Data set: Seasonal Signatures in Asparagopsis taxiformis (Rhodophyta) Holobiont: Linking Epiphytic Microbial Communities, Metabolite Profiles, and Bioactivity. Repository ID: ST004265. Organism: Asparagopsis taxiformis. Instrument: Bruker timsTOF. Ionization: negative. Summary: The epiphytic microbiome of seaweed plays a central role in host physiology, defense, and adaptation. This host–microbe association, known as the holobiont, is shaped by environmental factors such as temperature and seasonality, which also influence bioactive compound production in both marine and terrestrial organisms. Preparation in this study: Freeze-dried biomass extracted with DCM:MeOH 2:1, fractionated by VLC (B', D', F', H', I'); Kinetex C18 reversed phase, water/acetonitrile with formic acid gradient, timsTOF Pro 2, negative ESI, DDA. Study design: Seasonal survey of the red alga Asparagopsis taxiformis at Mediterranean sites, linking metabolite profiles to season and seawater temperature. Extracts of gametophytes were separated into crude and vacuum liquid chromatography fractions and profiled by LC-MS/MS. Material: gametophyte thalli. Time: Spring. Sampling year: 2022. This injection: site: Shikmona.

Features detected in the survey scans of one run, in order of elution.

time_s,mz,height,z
138,280.9047,1.4e3,-
157,132.9820,1.4e3,-
159,388.8347,1.8e3,-
166,234.9769,1.2e3,-
170,255.2335,1.5e3,-
172,143.9158,2.2e3,-
172,132.9822,1.4e3,-
177,264.9260,1.8e3,-
179,234.9766,1.2e3,-
182,294.9040,1.4e3,-
183,334.8962,1.3e3,-
186,114.9342,1.5e3,-
187,176.8954,1.3e3,-
192,198.9541,1.3e3,-
200,198.9540,1.2e3,-
203,256.8914,1.4e3,-
218,322.8641,1.5e3,-
218,272.8845,1.1e3,-
219,114.9341,1.4e3,-
221,134.9235,2.1e3,-
226,255.2331,1.5e3,-
229,246.9301,1.1e3,-
233,244.9063,1.2e3,-
235,116.9506,1.6e3,-
240,346.8477,1.7e3,-
249,246.9301,1.5e3,-
252,308.8843,1.5e3,-
254,199.1704,1.6e3,-
256,235.9055,2.1e3,-
258,272.8845,1.2e3,-
259,428.8277,1.2e3,-
260,270.9430,1.5e3,-
260,450.8165,1.3e3,-
262,306.8978,2.3e3,-
263,156.9433,2.8e3,-
266,322.8640,1.4e3,-
267,361.8669,1.3e3,-
268,262.9077,1.9e3,-
268,176.8954,1.7e3,-
271,364.8742,1.5e3,-
271,311.8926,1.2e3,-
272,144.9650,1.4e3,-
272,253.0936,1.4e3,-
274,138.9108,1.1e3,-
275,204.9710,1.4e3,-
282,124.9910,1.0e3,-
285,264.1586,2.3e3,-
285,118.9273,1.2e3,-
287,116.9506,1.5e3,-
291,246.9303,1.4e3,-
293,291.8963,1.7e3,-
294,310.9349,1.2e3,-
298,204.9707,1.2e3,-
300,344.8780,1.4e3,-
301,364.8739,1.3e3,-
302,199.1701,1.4e3,-
303,154.1238,2.5e3,-
303,329.2337,1.4e3,-
303,255.2328,1.3e3,-
305,201.0258,1.2e3,-
306,144.9649,1.6e3,-
306,253.0932,1.5e3,-
307,456.8350,1.3e3,-
309,204.9711,1.4e3,-
310,166.9578,1.2e3,-
311,209.0854,2.9e3,-
313,364.8741,1.3e3,-
315,194.0621,1.6e3,-
315,512.9816,1.2e3,-
316,407.0168,1.4e3,-
318,301.0523,2.7e3,-
318,241.0754,2.4e3,-
318,341.0452,1.4e3,-
323,339.0035,2.0e3,-
328,375.1791,2.1e3,-
329,377.1583,2.2e3,-
329,527.0872,2.1e3,-
330,208.0778,2.7e3,-
333,299.1629,2.4e3,-
334,246.9305,1.7e3,-
337,434.8453,2.9e3,-
337,176.8954,1.7e3,-
340,364.8744,1.9e3,-
340,310.9354,1.8e3,-
340,124.9914,1.2e3,-
341,450.8186,1.3e3,-
342,397.8596,1.1e3,-
343,397.0976,2.3e3,-
345,500.8155,2.3e3,-
349,161.1003,1.9e3,-
351,102.0561,1.6e3,-
352,253.0933,2.1e3,-
352,417.8574,1.6e3,-
354,246.8985,1.4e3,-
355,344.8783,1.9e3,-
355,286.8912,1.2e3,-
356,195.9061,2.3e3,-
357,166.9575,2.0e3,-
358,284.8676,1.7e3,-
358,458.8287,1.3e3,-
358,367.8828,1.3e3,-
358,134.9732,1.2e3,-
358,522.8063,1.1e3,-
359,347.8869,1.6e3,-
361,237.0987,1.5e3,-
361,397.8601,1.1e3,-
362,125.0246,2.1e3,-
363,291.8963,1.9e3,-
364,447.1348,1.7e3,-
365,246.9426,1.8e3,-
370,569.2648,2.5e3,-
370,156.9214,1.4e3,-
372,176.8953,1.6e3,-
374,313.1577,2.4e3,-
374,144.9649,1.5e3,-
375,260.1952,2.3e3,-
376,328.1685,2.6e3,-
378,270.9429,1.9e3,-
382,347.8865,1.4e3,-
383,315.2543,2.2e3,-
383,456.8346,2.2e3,-
383,284.8680,1.3e3,-
384,204.9708,1.9e3,-
385,612.7973,1.9e3,-
386,156.9212,1.5e3,-
386,118.9517,1.4e3,-
386,416.8997,1.2e3,-
387,285.1465,2.1e3,-
387,376.9069,1.9e3,-
387,144.9649,1.2e3,-
388,546.8254,1.6e3,-
388,134.9733,1.4e3,-
389,352.8637,2.3e3,-
389,118.9271,2.0e3,-
391,294.1517,2.9e3,-
394,271.2286,2.0e3,-
395,286.8911,1.8e3,-
397,429.1556,1.8e3,-
398,485.0915,2.4e3,-
398,549.2356,2.2e3,-
398,423.1408,1.7e3,-
399,425.1578,2.9e3,-
399,115.0401,2.8e3,-
399,480.9705,2.3e3,-
401,337.1456,1.5e3,-
402,334.2067,2.8e3,-
402,350.2339,2.6e3,-
405,184.9681,1.6e3,-
406,575.2503,1.9e3,-
406,292.1535,1.6e3,-
406,612.7968,1.3e3,-
407,178.9031,2.0e3,-
408,500.8164,1.3e3,-
411,539.2723,2.6e3,-
411,541.2713,1.7e3,-
412,138.9106,2.1e3,-
412,156.9436,1.5e3,-
413,276.1410,1.9e3,-
414,563.0904,2.0e3,-
414,629.0618,1.3e3,-
416,669.2338,2.3e3,-
416,435.1438,2.2e3,-
416,523.0981,1.7e3,-
416,195.9059,1.7e3,-
417,246.8986,2.0e3,-
418,351.2214,2.4e3,-
418,318.2185,2.1e3,-
419,317.2135,1.9e3,-
421,144.9650,1.3e3,-
422,283.1487,2.8e3,-
422,699.1983,1.4e3,-
424,681.2515,1.5e3,-
424,811.1775,1.4e3,-
425,613.2438,2.7e3,-
425,655.2124,2.4e3,-
425,635.2263,2.3e3,-
425,657.2077,2.1e3,-
425,593.2395,1.8e3,-
425,299.0444,1.7e3,-
425,695.2032,1.6e3,-
425,675.2391,1.3e3,-
427,271.2285,2.3e3,-
431,449.1600,2.3e3,-
431,527.2373,1.5e3,-
431,383.1865,1.3e3,-
432,471.1414,2.3e3,-
432,235.1346,2.2e3,-
434,581.3003,1.8e3,-
438,485.2807,2.8e3,-
439,350.8709,1.9e3,-
439,180.9267,1.1e3,-
440,166.9575,1.2e3,-
441,383.2441,2.6e3,-
441,328.8811,1.5e3,-
441,144.9649,1.4e3,-
442,144.9756,1.7e3,-
442,394.8520,1.3e3,-
442,154.9479,1.2e3,-
444,243.1968,1.4e3,-
445,469.2821,1.6e3,-
447,485.1578,2.7e3,-
447,463.1751,2.3e3,-
448,602.3464,1.9e3,-
449,310.8781,1.8e3,-
451,699.3775,2.1e3,-
451,449.3267,2.0e3,-
451,737.3319,1.7e3,-
451,307.1954,1.3e3,-
452,313.2387,2.7e3,-
452,689.3518,2.0e3,-
455,777.3738,1.6e3,-
456,369.3010,2.3e3,-
460,623.4172,2.2e3,-
462,371.3171,2.2e3,-
468,469.2852,2.5e3,-
468,118.9519,1.5e3,-
470,299.2592,1.8e3,-
471,246.8984,2.5e3,-
471,221.0674,1.4e3,-
472,222.9155,1.3e3,-
474,286.8912,1.8e3,-
477,352.8630,1.8e3,-
479,301.2177,2.8e3,-
479,887.4815,2.3e3,-
481,244.9058,1.2e3,-
482,144.9648,1.3e3,-
483,393.2685,2.3e3,-
483,421.1492,1.4e3,-
486,383.1747,1.6e3,-
487,491.3229,2.1e3,-
487,551.3447,1.7e3,-
488,535.2124,1.3e3,-
489,397.3072,1.8e3,-
493,165.0411,2.4e3,-
493,180.9263,1.4e3,-
494,443.1420,2.6e3,-
494,429.2130,1.1e3,-
495,118.9269,1.9e3,-
496,489.2686,1.9e3,-
499,221.1547,1.3e3,-
500,651.5397,2.0e3,-
500,571.2700,1.2e3,-
502,745.5038,1.3e3,-
503,331.2905,2.0e3,-
503,345.2834,1.7e3,-
503,430.2497,1.5e3,-
503,801.4464,1.5e3,-
505,327.1797,1.9e3,-
506,469.2369,2.3e3,-
506,341.2705,2.2e3,-
507,134.9732,2.3e3,-
509,511.3290,2.6e3,-
512,421.2984,2.3e3,-
512,723.5035,1.5e3,-
513,805.4768,1.4e3,-
514,784.5291,1.7e3,-
514,759.4811,1.1e3,-
516,341.3062,1.6e3,-
517,691.2870,1.6e3,-
518,369.2810,1.6e3,-
518,172.8430,1.5e3,-
519,403.2881,1.5e3,-
519,929.3579,1.4e3,-
519,236.1054,1.3e3,-
522,154.9475,2.3e3,-
522,489.1910,1.2e3,-
523,907.3732,2.6e3,-
523,116.9725,1.8e3,-
523,430.2497,1.4e3,-
525,339.2366,1.0e3,-
526,522.3830,2.6e3,-
526,270.2521,2.3e3,-
526,365.2186,2.1e3,-
528,118.9265,1.5e3,-
529,534.3814,2.4e3,-
529,521.2198,2.1e3,-
529,368.3176,1.9e3,-
529,523.2170,1.6e3,-
529,403.2888,1.4e3,-
531,805.4783,2.7e3,-
532,640.4714,1.5e3,-
532,421.1493,1.1e3,-
533,933.3900,2.4e3,-
533,172.9581,2.3e3,-
533,640.3041,1.4e3,-
535,476.2766,1.7e3,-
535,525.2116,1.5e3,-
535,496.2830,1.4e3,-
536,702.3306,1.2e3,-
538,491.3208,2.9e3,-
538,664.5144,2.6e3,-
538,695.4906,1.9e3,-
538,161.1005,1.2e3,-
540,425.1861,1.6e3,-
543,411.1701,2.9e3,-
543,411.2586,2.0e3,-
545,127.0014,1.8e3,-
545,781.4670,1.7e3,-
545,723.5026,1.2e3,-
550,563.3989,2.6e3,-
550,423.4213,1.8e3,-
550,214.8353,1.5e3,-
550,299.2603,1.2e3,-
552,783.5265,2.8e3,-
554,783.4817,1.4e3,-
554,172.8433,1.3e3,-
556,236.1059,1.2e3,-
558,511.2607,1.1e3,-
560,124.9915,1.7e3,-
561,299.0272,1.6e3,-
563,238.9128,2.7e3,-
563,325.3116,2.3e3,-
563,485.2730,1.5e3,-
565,470.2872,1.1e3,-
567,700.5188,2.3e3,-
567,307.2650,2.2e3,-
567,282.2811,1.8e3,-
567,345.2831,1.4e3,-
567,604.4950,1.2e3,-
569,696.5430,2.8e3,1
569,652.2868,2.7e3,-
569,488.2581,1.8e3,-
569,690.4643,1.7e3,-
571,140.9865,2.6e3,-
571,428.3750,2.5e3,-
571,999.3325,2.4e3,-
571,809.5422,1.6e3,-
571,442.2651,1.6e3,-
571,470.4226,1.6e3,-
573,605.4800,2.5e3,-
573,591.4313,2.2e3,-
575,720.2961,2.6e3,-
575,328.2870,2.3e3,-
577,653.4298,2.9e3,-
578,591.4634,1.8e3,-
578,122.9696,1.7e3,-
578,695.5086,1.3e3,-
582,625.5602,2.3e3,-
582,489.3758,2.0e3,-
582,709.5263,1.7e3,-
582,425.1854,1.4e3,-
584,645.4737,2.3e3,-
584,536.2942,2.1e3,-
584,345.0162,1.9e3,-
584,605.4443,1.4e3,-
586,666.3035,2.7e3,-
586,187.0979,2.6e3,-
586,305.0036,2.4e3,-
586,218.8311,2.2e3,-
586,725.5761,2.1e3,-
586,783.5269,2.0e3,-
588,439.4157,2.1e3,-
588,421.2815,1.8e3,-
590,481.3026,2.5e3,-
590,695.4914,1.5e3,-
592,999.6258,2.4e3,-
592,664.5521,2.2e3,-
592,809.5418,2.0e3,-
592,448.2435,1.9e3,-
592,801.5908,1.8e3,-
592,833.3277,1.2e3,-
593,611.4681,2.1e3,-
593,563.2493,1.7e3,-
595,516.3698,2.0e3,-
595,435.2972,1.9e3,-
597,818.3082,2.1e3,-
603,555.2671,2.9e3,1
603,239.0606,2.6e3,-
603,611.5263,1.8e3,-
603,889.5892,1.8e3,-
603,271.2284,1.5e3,-
603,236.1061,1.2e3,-
605,644.5121,1.8e3,-
605,656.4875,1.7e3,-
607,453.3955,2.9e3,-
607,626.2706,2.8e3,-
607,700.4925,1.7e3,-
607,650.5368,1.6e3,-
607,519.3069,1.3e3,-
609,221.1547,2.2e3,-
609,903.6230,2.1e3,-
609,165.0411,2.0e3,-
609,630.4937,1.8e3,-
609,517.2831,1.3e3,-
610,734.3109,2.6e3,-
610,599.4688,2.2e3,-
610,411.2573,1.8e3,-
610,155.0024,1.4e3,-
610,835.5549,1.3e3,-
610,622.4650,1.2e3,-
612,591.4636,1.4e3,-
614,611.4683,2.4e3,-
614,833.5440,2.4e3,-
614,378.2961,1.5e3,-
616,731.3209,1.6e3,-
618,523.3925,2.6e3,-
618,517.2883,2.3e3,-
618,476.2761,2.3e3,-
618,405.0372,2.2e3,-
618,353.3434,1.6e3,-
